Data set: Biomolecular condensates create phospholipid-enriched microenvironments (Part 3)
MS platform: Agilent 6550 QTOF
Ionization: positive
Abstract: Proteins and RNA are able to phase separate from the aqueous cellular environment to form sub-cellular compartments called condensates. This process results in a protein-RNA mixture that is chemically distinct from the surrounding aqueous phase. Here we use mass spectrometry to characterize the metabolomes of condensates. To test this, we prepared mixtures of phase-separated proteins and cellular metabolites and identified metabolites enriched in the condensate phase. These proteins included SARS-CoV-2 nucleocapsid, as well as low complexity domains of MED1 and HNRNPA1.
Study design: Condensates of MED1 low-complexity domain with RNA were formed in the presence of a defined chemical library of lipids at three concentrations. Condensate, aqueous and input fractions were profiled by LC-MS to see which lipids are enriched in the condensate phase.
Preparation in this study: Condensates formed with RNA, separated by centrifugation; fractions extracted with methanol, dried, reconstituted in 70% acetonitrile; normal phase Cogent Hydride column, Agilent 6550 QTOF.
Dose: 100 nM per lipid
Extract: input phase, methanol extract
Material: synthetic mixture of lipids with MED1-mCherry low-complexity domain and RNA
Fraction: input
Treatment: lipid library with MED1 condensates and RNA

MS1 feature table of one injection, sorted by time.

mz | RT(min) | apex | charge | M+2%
209.153 | 12.15 | 9.2e3 | - | -
473.265 | 12.23 | 1.9e4 | - | -
335.233 | 12.25 | 5.3e4 | - | -
212.176 | 12.25 | 1.4e4 | - | -
154.123 | 12.25 | 1.2e4 | - | -
183.149 | 12.27 | 4.3e4 | - | -
680.426 | 12.27 | 2.5e4 | 2 | -
334.223 | 12.37 | 5.1e4 | - | -
283.203 | 12.40 | 4.7e4 | - | -
384.258 | 12.40 | 3.2e4 | - | -
922.010 | 12.40 | 1.0e4 | - | -
184.134 | 12.41 | 3.4e4 | - | -
702.439 | 12.43 | 2.0e4 | 2 | -
336.236 | 12.43 | 1.2e4 | - | -
185.141 | 12.55 | 1.5e4 | - | -
724.954 | 12.63 | 9.5e3 | - | -
724.452 | 12.68 | 1.4e4 | - | -
420.332 | 12.74 | 1.1e4 | - | -
157.108 | 12.76 | 2.0e4 | - | -
320.207 | 12.78 | 1.2e4 | - | -
269.139 | 12.78 | 9.7e3 | - | -
171.125 | 12.84 | 1.5e4 | - | -
138.091 | 12.84 | 1.4e4 | - | -
746.466 | 12.84 | 1.0e4 | - | -
143.081 | 12.93 | 2.0e4 | - | -
330.099 | 12.93 | 1.7e4 | - | -
227.200 | 12.93 | 8.9e3 | - | -
278.192 | 13.11 | 1.8e4 | - | -
252.241 | 13.11 | 1.1e4 | - | -
922.010 | 13.21 | 1.1e4 | - | -
291.266 | 13.22 | 1.2e4 | - | -
336.236 | 13.26 | 9.5e3 | - | -
195.121 | 13.27 | 1.1e4 | - | -
304.212 | 13.31 | 1.5e4 | - | -
209.154 | 13.34 | 1.1e4 | - | -
161.096 | 13.49 | 1.2e4 | - | -
201.087 | 13.52 | 1.2e4 | - | -
233.114 | 13.54 | 1.4e4 | - | -
203.105 | 13.57 | 2.3e4 | - | -
420.332 | 13.57 | 1.1e4 | - | -
